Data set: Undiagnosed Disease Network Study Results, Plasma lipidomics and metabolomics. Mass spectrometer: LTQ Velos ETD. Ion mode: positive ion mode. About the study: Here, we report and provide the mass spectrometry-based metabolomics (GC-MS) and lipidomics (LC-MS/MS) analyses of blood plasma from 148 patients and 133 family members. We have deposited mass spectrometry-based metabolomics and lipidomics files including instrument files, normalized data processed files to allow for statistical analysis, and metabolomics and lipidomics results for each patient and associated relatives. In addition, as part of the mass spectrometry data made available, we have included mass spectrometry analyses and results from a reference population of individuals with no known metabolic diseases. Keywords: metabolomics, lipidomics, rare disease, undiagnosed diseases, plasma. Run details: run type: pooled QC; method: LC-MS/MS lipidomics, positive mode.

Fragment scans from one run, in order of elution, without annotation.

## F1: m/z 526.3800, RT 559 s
# Dominant (above 60% of base peak)
184.073
# Major (25-60%)
526.377 186.078 185.077 104.107
# Minor (5-25%)
508.367 105.110

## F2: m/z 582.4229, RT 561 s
# Dominant (above 60% of base peak)
524.420
# Minor (5-25%)
565.481 526.324
# Trace (below 5%)
527.429 523.719 441.763 354.271 283.303

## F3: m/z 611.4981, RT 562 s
# Dominant (above 60% of base peak)
593.510 526.429 356.223
# Major (25-60%)
553.439 418.371
# Minor (5-25%)
594.598 579.427 558.323 555.272 551.338 535.507 523.569 511.866 355.137

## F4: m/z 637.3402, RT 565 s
# Dominant (above 60% of base peak)
637.342 581.285 353.188
# Minor (5-25%)
525.224 525.159 297.125 241.062 165.031
# Trace (below 5%)
393.086

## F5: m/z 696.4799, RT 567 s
# Dominant (above 60% of base peak)
664.423 638.356
# Major (25-60%)
611.226
# Minor (5-25%)
679.473 678.531 637.359 526.337
# Trace (below 5%)
639.319 636.275 615.346 614.740 612.359 609.869 309.264

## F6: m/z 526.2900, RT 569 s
# Dominant (above 60% of base peak)
526.288 465.235
# Minor (5-25%)
482.377 184.073 167.980 104.107
# Trace (below 5%)
483.246 185.077

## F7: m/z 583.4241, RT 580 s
# Dominant (above 60% of base peak)
583.420
# Major (25-60%)
565.444
# Minor (5-25%)
574.417 564.488 547.454 527.125 525.796 525.039 523.304 501.163 483.373 423.159 310.172 215.058

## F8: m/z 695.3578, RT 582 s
# Dominant (above 60% of base peak)
677.509 637.514 613.328
# Major (25-60%)
676.500 636.881 635.567 621.530 597.114 575.276 560.281 555.354 298.932
# Minor (5-25%)
638.119 415.104

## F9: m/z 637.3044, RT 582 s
# Dominant (above 60% of base peak)
637.296
# Minor (5-25%)
581.232 393.063
# Trace (below 5%)
525.278 469.163 449.177 413.019 363.262 336.976

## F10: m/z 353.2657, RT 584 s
# Dominant (above 60% of base peak)
336.218 335.251 279.333
# Major (25-60%)
297.343 293.070 266.194 151.160 123.127
# Minor (5-25%)
316.821 308.286 275.180 261.199 227.186 199.180

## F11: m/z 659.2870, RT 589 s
# Dominant (above 60% of base peak)
650.961 642.408 641.343 601.160 577.304 574.351
# Major (25-60%)
627.551 615.399 614.519 599.334 556.374 377.174 375.106
# Minor (5-25%)
501.411

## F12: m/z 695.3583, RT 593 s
# Dominant (above 60% of base peak)
637.293 613.310
# Major (25-60%)
677.544 635.258 610.430
# Minor (5-25%)
679.704 678.371 650.807 638.141 621.390 614.052 612.543 611.284 571.558

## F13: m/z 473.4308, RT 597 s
# Dominant (above 60% of base peak)
244.140
# Major (25-60%)
417.319 286.201 228.221 173.119
# Minor (5-25%)
455.381 315.254 314.272 226.190 209.169 191.085 163.214 149.131 131.045

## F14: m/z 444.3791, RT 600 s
# Dominant (above 60% of base peak)
426.354
# Major (25-60%)
427.388 401.104 386.294 169.012
# Minor (5-25%)
429.037 400.280 381.156 362.270 358.046 321.029 309.265 166.141 117.014

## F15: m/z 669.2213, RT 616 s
# Dominant (above 60% of base peak)
613.355
# Major (25-60%)
651.530 611.309 609.402 587.131 584.120 389.279
# Minor (5-25%)
650.812 637.466 633.331 625.599 610.472 608.508 584.831

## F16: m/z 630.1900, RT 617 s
# Dominant (above 60% of base peak)
595.183 373.217
# Major (25-60%)
612.983 612.049 510.318 447.254 372.195 371.208 225.112 223.030
# Minor (5-25%)
594.455 545.310 527.395 357.241

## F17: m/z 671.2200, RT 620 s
# Dominant (above 60% of base peak)
611.232 549.529
# Major (25-60%)
653.482 589.346
# Minor (5-25%)
652.317 647.571 635.576 627.238 613.226 612.218 586.266 581.664 565.439 419.431

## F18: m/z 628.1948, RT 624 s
# Dominant (above 60% of base peak)
371.079
# Major (25-60%)
611.464 610.621 593.135 445.122 223.052
# Minor (5-25%)
609.494 592.522 569.529 568.395 546.362 543.851 543.005 355.119

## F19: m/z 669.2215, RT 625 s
# Dominant (above 60% of base peak)
651.486
# Major (25-60%)
613.290 587.118
# Minor (5-25%)
652.247 650.758 637.588 611.546 610.895 609.186 587.929 584.078 571.338 389.299 387.319

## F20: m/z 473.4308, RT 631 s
# Dominant (above 60% of base peak)
417.197 286.305 244.130 228.177
# Major (25-60%)
418.223 198.159 173.143 163.098
# Minor (5-25%)
455.427 415.253 315.327 314.302 209.188 193.168

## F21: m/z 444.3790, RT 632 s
# Dominant (above 60% of base peak)
427.283 363.018
# Major (25-60%)
429.169 426.515 384.387 360.040 209.113
# Minor (5-25%)
401.011 362.307 359.044 357.132 256.167 254.051 191.035

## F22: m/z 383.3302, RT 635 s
# Dominant (above 60% of base peak)
365.318
# Minor (5-25%)
325.288 324.356 323.193 309.263 299.206 298.060 295.303 287.330 253.270 175.215 163.202 157.099 81.070

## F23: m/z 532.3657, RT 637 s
# Dominant (above 60% of base peak)
128.954
# Major (25-60%)
473.298 465.998 406.821 397.956 376.331 368.835 189.103 133.085 109.054
# Minor (5-25%)
434.791 147.863 93.087

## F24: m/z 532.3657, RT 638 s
# Dominant (above 60% of base peak)
515.437 514.477
# Major (25-60%)
513.441 496.521 474.332 473.421 472.522 448.114 447.126
# Minor (5-25%)
497.333 495.753 451.053 450.215 371.268

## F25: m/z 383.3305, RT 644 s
# Dominant (above 60% of base peak)
365.245
# Minor (5-25%)
366.228 324.189 323.227 309.241 301.166 296.994 271.183 253.160 247.255 245.246 239.150 163.106 157.074

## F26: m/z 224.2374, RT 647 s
# Dominant (above 60% of base peak)
206.226
# Minor (5-25%)
209.238 208.212 196.174 180.197 165.212 136.929

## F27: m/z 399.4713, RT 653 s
# Dominant (above 60% of base peak)
358.413 299.117
# Major (25-60%)
381.363 311.277
# Minor (5-25%)
382.312 353.316 296.294 255.229 199.018
# Trace (below 5%)
341.289 301.210

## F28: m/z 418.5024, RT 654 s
# Dominant (above 60% of base peak)
376.456
# Major (25-60%)
377.459
# Trace (below 5%)
98.975

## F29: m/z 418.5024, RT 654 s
# Dominant (above 60% of base peak)
358.392
# Minor (5-25%)
376.360

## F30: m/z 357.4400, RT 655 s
# Dominant (above 60% of base peak)
357.439
# Minor (5-25%)
357.147 356.433
# Trace (below 5%)
357.365 357.345 357.304

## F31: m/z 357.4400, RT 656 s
# Dominant (above 60% of base peak)
339.248 265.309
# Major (25-60%)
340.195 301.287 283.303
# Minor (5-25%)
321.168 312.251 311.235 299.222 297.202 270.268 247.259 245.236 239.835

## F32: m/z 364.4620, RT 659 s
# Dominant (above 60% of base peak)
348.247 347.284 346.375
# Major (25-60%)
345.708 335.274 332.185 322.377 308.301 305.215 283.031 280.319 279.275 262.243 184.970

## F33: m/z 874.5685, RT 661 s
# Dominant (above 60% of base peak)
792.271 789.385
# Major (25-60%)
857.800 856.590 817.550 816.750 815.698 814.730 793.429 790.351 601.674 577.626 575.547
# Minor (5-25%)
838.846

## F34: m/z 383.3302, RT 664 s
# Dominant (above 60% of base peak)
323.285
# Minor (5-25%)
365.362 341.242 324.284
# Trace (below 5%)
342.319

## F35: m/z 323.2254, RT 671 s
# Dominant (above 60% of base peak)
305.249
# Major (25-60%)
263.193
# Minor (5-25%)
306.323 295.320 291.124 287.200 281.309 277.280 265.098 261.266 238.951 199.183 182.207 179.050

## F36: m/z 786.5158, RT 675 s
# Dominant (above 60% of base peak)
184.073
# Minor (5-25%)
705.463 481.221 164.920 128.953
# Trace (below 5%)
619.400 125.000 104.107

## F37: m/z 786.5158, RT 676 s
# Dominant (above 60% of base peak)
705.552 704.427 701.313 184.115
# Major (25-60%)
768.462 729.397 728.587 727.529 726.462 702.208 546.402
# Minor (5-25%)
769.461 725.759 481.216

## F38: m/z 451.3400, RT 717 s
# Dominant (above 60% of base peak)
433.344
# Major (25-60%)
415.490 369.007 367.082
# Minor (5-25%)
434.313 410.313 393.388 391.211 377.366 370.274 366.005 363.360 295.322 283.157

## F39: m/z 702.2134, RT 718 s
# Dominant (above 60% of base peak)
619.401
# Major (25-60%)
620.404 355.069
# Minor (5-25%)
548.445 513.144 359.027 341.018 285.009 281.052 223.063
# Trace (below 5%)
318.344 284.254 167.905 104.992

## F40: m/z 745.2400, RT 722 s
# Dominant (above 60% of base peak)
727.562 625.505
# Major (25-60%)
663.023 184.141
# Minor (5-25%)
737.026 726.661 709.543 685.402 661.009 660.369 647.560 624.429 602.589 513.219

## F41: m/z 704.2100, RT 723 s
# Dominant (above 60% of base peak)
669.002 447.071
# Major (25-60%)
619.353 445.125 431.083
# Minor (5-25%)
621.393 446.156 430.069 373.066 372.164 371.011 357.135 355.092 223.116

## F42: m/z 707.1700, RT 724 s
# Dominant (above 60% of base peak)
707.170
# Minor (5-25%)
625.419 184.073
# Trace (below 5%)
128.954

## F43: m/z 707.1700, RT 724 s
# Dominant (above 60% of base peak)
689.407 625.412
# Major (25-60%)
184.037
# Minor (5-25%)
672.355 648.683 647.416 622.499 621.462 451.340
# Trace (below 5%)
690.245 611.147 448.174 447.354 432.198

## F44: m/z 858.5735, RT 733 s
# Dominant (above 60% of base peak)
777.452 773.155
# Major (25-60%)
840.506 814.501 799.810 798.655 776.426 774.055
# Minor (5-25%)
841.537 828.318 827.614 815.536 801.384 768.461

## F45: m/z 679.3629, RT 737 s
# Dominant (above 60% of base peak)
662.531
# Major (25-60%)
661.653 635.091 621.499 619.537 594.727
# Minor (5-25%)
643.588 642.268 617.507 597.131 574.625 555.270 534.462 386.916

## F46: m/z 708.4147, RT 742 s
# Dominant (above 60% of base peak)
621.311
# Major (25-60%)
509.185
# Minor (5-25%)
626.421 623.405 565.248 453.124 433.152
# Trace (below 5%)
625.438 538.331 279.116 271.205 223.050 128.954

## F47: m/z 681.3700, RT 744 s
# Dominant (above 60% of base peak)
663.479 623.361 622.486 621.547 599.133 596.862 596.075
# Major (25-60%)
673.076 664.475 637.509 618.653 607.425 561.572 273.822

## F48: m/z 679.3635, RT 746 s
# Dominant (above 60% of base peak)
621.273
# Major (25-60%)
662.585 661.787 656.892 619.348 597.122 594.245
# Minor (5-25%)
653.580 647.565 623.309 620.321 539.079 449.385 234.889

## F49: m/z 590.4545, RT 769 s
# Dominant (above 60% of base peak)
572.532
# Major (25-60%)
573.355 505.024
# Minor (5-25%)
555.450 546.814 533.113 532.015 531.108 530.166 514.353 508.808 508.043 505.924 184.133

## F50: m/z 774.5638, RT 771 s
# Dominant (above 60% of base peak)
756.585 184.005
# Minor (5-25%)
757.561 730.558 715.467 693.320 690.214 689.234
# Trace (below 5%)
735.568 714.653 692.559 687.642 556.293 184.958

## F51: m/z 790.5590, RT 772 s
# Dominant (above 60% of base peak)
772.562
# Major (25-60%)
756.528
# Minor (5-25%)
754.730 708.410 705.346 650.473 184.024
# Trace (below 5%)
790.567 773.537 732.573

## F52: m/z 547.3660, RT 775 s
# Dominant (above 60% of base peak)
529.572
# Major (25-60%)
528.570
# Minor (5-25%)
530.616 497.411 490.483 489.354 488.318 487.320 466.131 465.049 462.940 461.901 435.439 387.042

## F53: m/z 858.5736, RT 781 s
# Dominant (above 60% of base peak)
184.073
# Major (25-60%)
128.953
# Minor (5-25%)
830.220 738.558 732.148 708.467 696.120 678.805 657.799 581.990 428.102 92.010

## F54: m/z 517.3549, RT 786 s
# Dominant (above 60% of base peak)
499.458
# Minor (5-25%)
500.331 485.459 481.396 467.373 459.371 457.198 435.816 434.958 432.825 431.943 399.127 375.298 359.276

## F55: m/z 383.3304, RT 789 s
# Dominant (above 60% of base peak)
365.265
# Minor (5-25%)
366.311 323.226 301.170 253.168 247.147 242.969 213.138 197.059 175.184 163.062
# Trace (below 5%)
281.250 157.124 109.138

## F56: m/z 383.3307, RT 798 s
# Dominant (above 60% of base peak)
365.263
# Minor (5-25%)
366.273 355.204 323.161 301.082 298.997 257.208 247.220 225.119 211.183 174.852 163.160 157.148 128.965

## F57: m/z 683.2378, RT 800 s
# Dominant (above 60% of base peak)
625.575
# Minor (5-25%)
665.581 639.403 627.491 626.793 624.412 623.286 601.972 601.227 599.002 598.137 587.596 558.651 429.175

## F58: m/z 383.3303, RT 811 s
# Dominant (above 60% of base peak)
365.256
# Minor (5-25%)
366.296 351.312 323.301 301.073 285.249 257.222 253.200 213.240 201.254 197.141 171.177 163.139 157.093

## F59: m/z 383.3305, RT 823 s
# Dominant (above 60% of base peak)
365.267
# Minor (5-25%)
366.331 327.228 325.164 323.162 301.130 285.207 253.284 247.147 211.212 175.141 157.046 109.125 81.090

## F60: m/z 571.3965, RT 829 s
# Dominant (above 60% of base peak)
553.395
# Major (25-60%)
562.927 554.482 513.258 489.161 486.112
# Minor (5-25%)
526.908 512.272 511.046 451.331 413.260 385.271 371.217 283.252
